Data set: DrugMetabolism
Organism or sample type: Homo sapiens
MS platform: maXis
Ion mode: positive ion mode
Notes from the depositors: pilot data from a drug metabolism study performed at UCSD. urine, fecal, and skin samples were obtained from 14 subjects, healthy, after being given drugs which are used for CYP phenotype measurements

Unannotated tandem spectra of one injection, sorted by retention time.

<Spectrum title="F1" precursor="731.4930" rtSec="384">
<peaks>
  <p mass="173.074" I="0.114"/>
  <p mass="198.861" I="0.111"/>
  <p mass="254.815" I="0.101"/>
  <p mass="402.749" I="0.117"/>
  <p mass="601.502" I="0.139"/>
  <p mass="646.858" I="0.139"/>
  <p mass="649.373" I="0.098"/>
  <p mass="686.438" I="0.535"/>
  <p mass="687.338" I="0.111"/>
  <p mass="687.439" I="1.000"/>
  <p mass="688.429" I="0.256"/>
  <p mass="692.156" I="0.098"/>
  <p mass="693.128" I="0.120"/>
  <p mass="713.336" I="0.101"/>
</peaks>
</Spectrum>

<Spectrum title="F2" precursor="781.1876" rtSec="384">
<peaks>
  <p mass="116.084" I="0.026"/>
  <p mass="124.087" I="0.040"/>
  <p mass="223.060" I="0.028"/>
  <p mass="301.055" I="0.045"/>
  <p mass="355.064" I="0.067"/>
  <p mass="356.069" I="0.073"/>
  <p mass="357.071" I="0.029"/>
  <p mass="359.083" I="0.027"/>
  <p mass="371.098" I="0.072"/>
  <p mass="373.099" I="0.038"/>
  <p mass="429.096" I="0.041"/>
  <p mass="495.260" I="0.029"/>
  <p mass="504.109" I="0.028"/>
  <p mass="781.190" I="1.000"/>
</peaks>
</Spectrum>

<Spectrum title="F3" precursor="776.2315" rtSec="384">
<peaks>
  <p mass="113.073" I="0.147"/>
  <p mass="167.054" I="0.182"/>
  <p mass="184.072" I="0.351"/>
  <p mass="221.082" I="0.140"/>
  <p mass="223.064" I="0.167"/>
  <p mass="266.999" I="0.187"/>
  <p mass="281.051" I="0.366"/>
  <p mass="299.056" I="0.157"/>
  <p mass="355.070" I="1.000"/>
  <p mass="371.101" I="0.604"/>
  <p mass="372.103" I="0.206"/>
  <p mass="429.086" I="0.233"/>
  <p mass="446.119" I="0.241"/>
  <p mass="519.148" I="0.147"/>
</peaks>
</Spectrum>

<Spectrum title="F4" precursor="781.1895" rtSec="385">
<peaks>
  <p mass="223.062" I="0.034"/>
  <p mass="299.064" I="0.041"/>
  <p mass="301.059" I="0.022"/>
  <p mass="355.068" I="0.069"/>
  <p mass="356.076" I="0.028"/>
  <p mass="357.065" I="0.037"/>
  <p mass="358.064" I="0.027"/>
  <p mass="371.100" I="0.060"/>
  <p mass="372.101" I="0.059"/>
  <p mass="373.104" I="0.042"/>
  <p mass="446.122" I="0.022"/>
  <p mass="447.124" I="0.032"/>
  <p mass="505.115" I="0.034"/>
  <p mass="781.190" I="1.000"/>
</peaks>
</Spectrum>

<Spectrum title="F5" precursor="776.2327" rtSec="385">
<peaks>
  <p mass="223.062" I="0.390"/>
  <p mass="266.997" I="0.218"/>
  <p mass="281.050" I="0.229"/>
  <p mass="298.082" I="0.202"/>
  <p mass="299.061" I="0.646"/>
  <p mass="355.069" I="0.948"/>
  <p mass="357.070" I="0.195"/>
  <p mass="371.103" I="1.000"/>
  <p mass="372.103" I="0.578"/>
  <p mass="373.096" I="0.370"/>
  <p mass="429.087" I="0.335"/>
  <p mass="445.119" I="0.261"/>
  <p mass="446.129" I="0.213"/>
  <p mass="447.113" I="0.259"/>
</peaks>
</Spectrum>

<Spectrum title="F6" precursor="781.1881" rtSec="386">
<peaks>
  <p mass="297.080" I="0.024"/>
  <p mass="299.070" I="0.033"/>
  <p mass="355.071" I="0.045"/>
  <p mass="356.072" I="0.032"/>
  <p mass="357.068" I="0.024"/>
  <p mass="361.031" I="0.035"/>
  <p mass="371.106" I="0.054"/>
  <p mass="372.107" I="0.030"/>
  <p mass="373.096" I="0.041"/>
  <p mass="374.098" I="0.039"/>
  <p mass="446.122" I="0.041"/>
  <p mass="447.116" I="0.026"/>
  <p mass="503.111" I="0.027"/>
  <p mass="781.186" I="1.000"/>
</peaks>
</Spectrum>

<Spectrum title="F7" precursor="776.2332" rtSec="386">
<peaks>
  <p mass="223.066" I="0.212"/>
  <p mass="225.042" I="0.296"/>
  <p mass="281.047" I="0.313"/>
  <p mass="297.084" I="0.195"/>
  <p mass="299.063" I="0.427"/>
  <p mass="355.070" I="1.000"/>
  <p mass="359.029" I="0.326"/>
  <p mass="371.099" I="0.591"/>
  <p mass="372.104" I="0.271"/>
  <p mass="429.091" I="0.271"/>
  <p mass="445.116" I="0.379"/>
  <p mass="446.118" I="0.280"/>
  <p mass="447.107" I="0.179"/>
  <p mass="503.111" I="0.180"/>
</peaks>
</Spectrum>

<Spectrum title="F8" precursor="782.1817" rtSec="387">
<peaks>
  <p mass="124.090" I="0.090"/>
  <p mass="172.993" I="0.039"/>
  <p mass="200.016" I="0.050"/>
  <p mass="297.083" I="0.039"/>
  <p mass="299.058" I="0.054"/>
  <p mass="355.069" I="0.047"/>
  <p mass="356.075" I="0.049"/>
  <p mass="371.098" I="0.062"/>
  <p mass="430.108" I="0.049"/>
  <p mass="445.129" I="0.072"/>
  <p mass="446.122" I="0.043"/>
  <p mass="490.655" I="0.042"/>
  <p mass="618.972" I="0.043"/>
  <p mass="782.189" I="1.000"/>
</peaks>
</Spectrum>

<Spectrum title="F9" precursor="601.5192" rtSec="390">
<peaks>
  <p mass="80.947" I="0.217"/>
  <p mass="90.979" I="0.128"/>
  <p mass="220.991" I="0.092"/>
  <p mass="267.096" I="0.122"/>
  <p mass="313.799" I="0.095"/>
  <p mass="316.766" I="0.098"/>
  <p mass="330.922" I="0.106"/>
  <p mass="338.052" I="0.106"/>
  <p mass="362.748" I="0.095"/>
  <p mass="475.070" I="0.111"/>
  <p mass="559.032" I="0.106"/>
  <p mass="599.457" I="0.152"/>
  <p mass="599.493" I="0.133"/>
  <p mass="601.525" I="1.000"/>
</peaks>
</Spectrum>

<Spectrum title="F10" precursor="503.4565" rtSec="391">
<peaks>
  <p mass="80.947" I="0.279"/>
  <p mass="167.924" I="0.114"/>
  <p mass="187.942" I="0.104"/>
  <p mass="280.804" I="0.104"/>
  <p mass="284.849" I="0.114"/>
  <p mass="305.009" I="0.114"/>
  <p mass="381.302" I="0.104"/>
  <p mass="389.254" I="0.104"/>
  <p mass="402.756" I="0.129"/>
  <p mass="407.059" I="0.107"/>
  <p mass="491.814" I="0.110"/>
  <p mass="501.212" I="0.107"/>
  <p mass="501.379" I="0.138"/>
  <p mass="503.458" I="1.000"/>
</peaks>
</Spectrum>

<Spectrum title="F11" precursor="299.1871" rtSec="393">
<peaks>
  <p mass="107.967" I="0.198"/>
  <p mass="127.050" I="0.068"/>
  <p mass="195.120" I="0.114"/>
  <p mass="201.055" I="0.105"/>
  <p mass="297.127" I="0.089"/>
  <p mass="299.183" I="1.000"/>
</peaks>
</Spectrum>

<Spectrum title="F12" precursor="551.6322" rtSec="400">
<peaks>
  <p mass="80.949" I="0.104"/>
  <p mass="153.017" I="0.071"/>
  <p mass="175.034" I="0.071"/>
  <p mass="198.857" I="0.063"/>
  <p mass="282.276" I="0.067"/>
  <p mass="298.339" I="0.073"/>
  <p mass="321.157" I="0.077"/>
  <p mass="355.896" I="0.059"/>
  <p mass="384.310" I="0.073"/>
  <p mass="421.846" I="0.063"/>
  <p mass="426.337" I="0.077"/>
  <p mass="511.910" I="0.061"/>
  <p mass="548.965" I="0.065"/>
  <p mass="551.632" I="1.000"/>
</peaks>
</Spectrum>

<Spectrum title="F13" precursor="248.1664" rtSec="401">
<peaks>
  <p mass="80.946" I="0.197"/>
  <p mass="107.965" I="0.091"/>
  <p mass="124.088" I="1.000"/>
  <p mass="125.082" I="0.181"/>
  <p mass="148.084" I="0.093"/>
  <p mass="164.963" I="0.088"/>
  <p mass="188.990" I="0.070"/>
  <p mass="189.119" I="0.088"/>
  <p mass="206.131" I="0.135"/>
</peaks>
</Spectrum>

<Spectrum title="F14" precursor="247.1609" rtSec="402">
<peaks>
  <p mass="80.947" I="0.177"/>
  <p mass="118.967" I="0.084"/>
  <p mass="119.964" I="0.050"/>
  <p mass="124.087" I="1.000"/>
  <p mass="125.082" I="0.059"/>
  <p mass="125.100" I="0.053"/>
  <p mass="148.087" I="0.050"/>
  <p mass="165.113" I="0.082"/>
  <p mass="166.111" I="0.042"/>
  <p mass="198.959" I="0.063"/>
  <p mass="207.147" I="0.059"/>
  <p mass="235.900" I="0.055"/>
  <p mass="245.172" I="0.044"/>
  <p mass="247.158" I="0.078"/>
</peaks>
</Spectrum>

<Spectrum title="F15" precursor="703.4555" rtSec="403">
<peaks>
  <p mass="199.014" I="0.095"/>
  <p mass="299.057" I="0.098"/>
  <p mass="308.815" I="0.111"/>
  <p mass="348.916" I="0.098"/>
  <p mass="397.760" I="0.111"/>
  <p mass="410.923" I="0.102"/>
  <p mass="427.822" I="0.123"/>
  <p mass="515.814" I="0.105"/>
  <p mass="548.836" I="0.138"/>
  <p mass="551.223" I="0.120"/>
  <p mass="552.937" I="0.098"/>
  <p mass="576.515" I="0.111"/>
  <p mass="701.457" I="0.120"/>
  <p mass="703.458" I="1.000"/>
</peaks>
</Spectrum>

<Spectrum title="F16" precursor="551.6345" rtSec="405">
<peaks>
  <p mass="158.965" I="0.090"/>
  <p mass="184.966" I="0.080"/>
  <p mass="196.860" I="0.111"/>
  <p mass="207.174" I="0.087"/>
  <p mass="243.948" I="0.126"/>
  <p mass="298.346" I="0.179"/>
  <p mass="325.980" I="0.097"/>
  <p mass="343.145" I="0.104"/>
  <p mass="386.755" I="0.121"/>
  <p mass="399.138" I="0.094"/>
  <p mass="439.814" I="0.090"/>
  <p mass="445.283" I="0.104"/>
  <p mass="549.320" I="0.102"/>
  <p mass="551.633" I="1.000"/>
</peaks>
</Spectrum>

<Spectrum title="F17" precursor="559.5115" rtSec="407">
<peaks>
  <p mass="80.948" I="0.250"/>
  <p mass="135.005" I="0.133"/>
  <p mass="170.098" I="0.149"/>
  <p mass="226.952" I="0.199"/>
  <p mass="301.004" I="0.114"/>
  <p mass="319.768" I="0.098"/>
  <p mass="353.796" I="0.089"/>
  <p mass="394.988" I="0.111"/>
  <p mass="442.875" I="0.101"/>
  <p mass="503.443" I="0.101"/>
  <p mass="513.767" I="0.092"/>
  <p mass="556.405" I="0.098"/>
  <p mass="557.388" I="0.130"/>
  <p mass="559.510" I="1.000"/>
</peaks>
</Spectrum>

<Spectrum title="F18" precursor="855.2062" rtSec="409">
<peaks>
  <p mass="150.040" I="0.026"/>
  <p mass="223.063" I="0.034"/>
  <p mass="281.048" I="0.040"/>
  <p mass="283.055" I="0.029"/>
  <p mass="301.055" I="0.032"/>
  <p mass="342.022" I="0.033"/>
  <p mass="355.070" I="0.072"/>
  <p mass="356.071" I="0.039"/>
  <p mass="357.066" I="0.076"/>
  <p mass="371.095" I="0.086"/>
  <p mass="372.098" I="0.035"/>
  <p mass="415.054" I="0.026"/>
  <p mass="503.050" I="0.027"/>
  <p mass="855.205" I="1.000"/>
</peaks>
</Spectrum>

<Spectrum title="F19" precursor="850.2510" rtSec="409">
<peaks>
  <p mass="285.004" I="0.196"/>
  <p mass="299.059" I="0.299"/>
  <p mass="324.976" I="0.188"/>
  <p mass="343.018" I="0.170"/>
  <p mass="355.073" I="1.000"/>
  <p mass="356.067" I="0.394"/>
  <p mass="357.065" I="0.281"/>
  <p mass="371.102" I="0.796"/>
  <p mass="372.103" I="0.376"/>
  <p mass="415.028" I="0.155"/>
  <p mass="430.097" I="0.160"/>
  <p mass="445.112" I="0.291"/>
  <p mass="446.117" I="0.198"/>
  <p mass="519.139" I="0.186"/>
</peaks>
</Spectrum>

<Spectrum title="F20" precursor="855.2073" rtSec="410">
<peaks>
  <p mass="225.055" I="0.027"/>
  <p mass="355.067" I="0.096"/>
  <p mass="356.066" I="0.065"/>
  <p mass="357.067" I="0.073"/>
  <p mass="361.028" I="0.029"/>
  <p mass="371.102" I="0.036"/>
  <p mass="372.095" I="0.049"/>
  <p mass="373.101" I="0.065"/>
  <p mass="431.085" I="0.070"/>
  <p mass="445.124" I="0.055"/>
  <p mass="447.122" I="0.032"/>
  <p mass="852.245" I="0.025"/>
  <p mass="853.238" I="0.025"/>
  <p mass="855.206" I="1.000"/>
</peaks>
</Spectrum>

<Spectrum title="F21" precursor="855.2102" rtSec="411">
<peaks>
  <p mass="256.822" I="0.048"/>
  <p mass="283.057" I="0.046"/>
  <p mass="355.072" I="0.083"/>
  <p mass="356.063" I="0.130"/>
  <p mass="371.104" I="0.061"/>
  <p mass="372.106" I="0.091"/>
  <p mass="373.117" I="0.067"/>
  <p mass="410.141" I="0.047"/>
  <p mass="429.077" I="0.048"/>
  <p mass="436.158" I="0.042"/>
  <p mass="445.120" I="0.050"/>
  <p mass="531.637" I="0.041"/>
  <p mass="577.137" I="0.051"/>
  <p mass="855.216" I="1.000"/>
</peaks>
</Spectrum>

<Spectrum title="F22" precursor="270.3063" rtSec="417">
<peaks>
  <p mass="80.946" I="1.000"/>
  <p mass="96.040" I="0.539"/>
  <p mass="109.101" I="0.385"/>
  <p mass="185.986" I="0.631"/>
  <p mass="233.040" I="0.354"/>
  <p mass="254.248" I="0.446"/>
  <p mass="268.294" I="0.461"/>
</peaks>
</Spectrum>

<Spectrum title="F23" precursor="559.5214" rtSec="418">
<peaks>
  <p mass="82.944" I="0.090"/>
  <p mass="168.959" I="0.088"/>
  <p mass="194.013" I="0.107"/>
  <p mass="217.022" I="0.099"/>
  <p mass="230.871" I="0.096"/>
  <p mass="248.972" I="0.096"/>
  <p mass="253.164" I="0.133"/>
  <p mass="278.830" I="0.085"/>
  <p mass="287.189" I="0.099"/>
  <p mass="300.884" I="0.099"/>
  <p mass="330.841" I="0.093"/>
  <p mass="361.009" I="0.090"/>
  <p mass="537.324" I="0.090"/>
  <p mass="559.517" I="1.000"/>
</peaks>
</Spectrum>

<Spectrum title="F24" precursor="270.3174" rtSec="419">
<peaks>
  <p mass="82.944" I="0.064"/>
  <p mass="186.222" I="0.107"/>
  <p mass="211.093" I="0.051"/>
  <p mass="254.250" I="0.084"/>
  <p mass="270.316" I="1.000"/>
</peaks>
</Spectrum>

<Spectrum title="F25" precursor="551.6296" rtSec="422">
<peaks>
  <p mass="195.974" I="0.101"/>
  <p mass="215.028" I="0.095"/>
  <p mass="222.896" I="0.157"/>
  <p mass="245.865" I="0.118"/>
  <p mass="258.820" I="0.098"/>
  <p mass="298.344" I="0.193"/>
  <p mass="298.808" I="0.095"/>
  <p mass="301.317" I="0.126"/>
  <p mass="335.184" I="0.115"/>
  <p mass="355.064" I="0.118"/>
  <p mass="369.038" I="0.149"/>
  <p mass="480.076" I="0.104"/>
  <p mass="508.428" I="0.112"/>
  <p mass="551.628" I="1.000"/>
</peaks>
</Spectrum>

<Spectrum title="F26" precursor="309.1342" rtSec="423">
<peaks>
  <p mass="80.948" I="1.000"/>
  <p mass="82.944" I="0.289"/>
  <p mass="90.978" I="0.080"/>
  <p mass="107.920" I="0.085"/>
  <p mass="107.966" I="0.276"/>
  <p mass="137.042" I="0.073"/>
  <p mass="138.904" I="0.078"/>
  <p mass="140.906" I="0.289"/>
  <p mass="177.906" I="0.093"/>
  <p mass="222.977" I="0.073"/>
  <p mass="237.108" I="0.085"/>
  <p mass="281.872" I="0.080"/>
  <p mass="289.208" I="0.108"/>
  <p mass="307.170" I="0.095"/>
</peaks>
</Spectrum>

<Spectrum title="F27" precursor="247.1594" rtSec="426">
<peaks>
  <p mass="80.946" I="0.054"/>
  <p mass="90.976" I="0.085"/>
  <p mass="107.964" I="0.073"/>
  <p mass="115.963" I="0.068"/>
  <p mass="124.086" I="1.000"/>
  <p mass="125.089" I="0.104"/>
  <p mass="131.937" I="0.075"/>
  <p mass="145.967" I="0.066"/>
  <p mass="163.966" I="0.068"/>
  <p mass="164.960" I="0.048"/>
  <p mass="165.114" I="0.052"/>
  <p mass="205.985" I="0.054"/>
  <p mass="206.141" I="0.213"/>
  <p mass="240.868" I="0.072"/>
</peaks>
</Spectrum>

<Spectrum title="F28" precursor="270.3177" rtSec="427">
<peaks>
  <p mass="80.951" I="0.056"/>
  <p mass="96.921" I="0.052"/>
  <p mass="188.047" I="0.068"/>
  <p mass="213.015" I="0.045"/>
  <p mass="270.314" I="1.000"/>
</peaks>
</Spectrum>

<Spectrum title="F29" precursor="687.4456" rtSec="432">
<peaks>
  <p mass="137.054" I="0.076"/>
  <p mass="190.899" I="0.081"/>
  <p mass="264.163" I="0.092"/>
  <p mass="279.907" I="0.079"/>
  <p mass="341.023" I="0.103"/>
  <p mass="342.761" I="0.081"/>
  <p mass="438.182" I="0.092"/>
  <p mass="479.006" I="0.092"/>
  <p mass="500.988" I="0.076"/>
  <p mass="516.455" I="0.079"/>
  <p mass="569.385" I="0.308"/>
  <p mass="570.390" I="0.261"/>
  <p mass="571.397" I="0.090"/>
  <p mass="685.436" I="1.000"/>
</peaks>
</Spectrum>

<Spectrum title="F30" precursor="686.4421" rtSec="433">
<peaks>
  <p mass="107.964" I="0.215"/>
  <p mass="206.895" I="0.215"/>
  <p mass="221.083" I="0.209"/>
  <p mass="281.845" I="0.221"/>
  <p mass="294.801" I="0.215"/>
  <p mass="345.365" I="0.215"/>
  <p mass="353.835" I="0.253"/>
  <p mass="362.882" I="0.266"/>
  <p mass="387.153" I="0.253"/>
  <p mass="411.199" I="0.240"/>
  <p mass="460.936" I="0.228"/>
  <p mass="564.991" I="0.234"/>
  <p mass="683.458" I="0.304"/>
  <p mass="686.432" I="1.000"/>
</peaks>
</Spectrum>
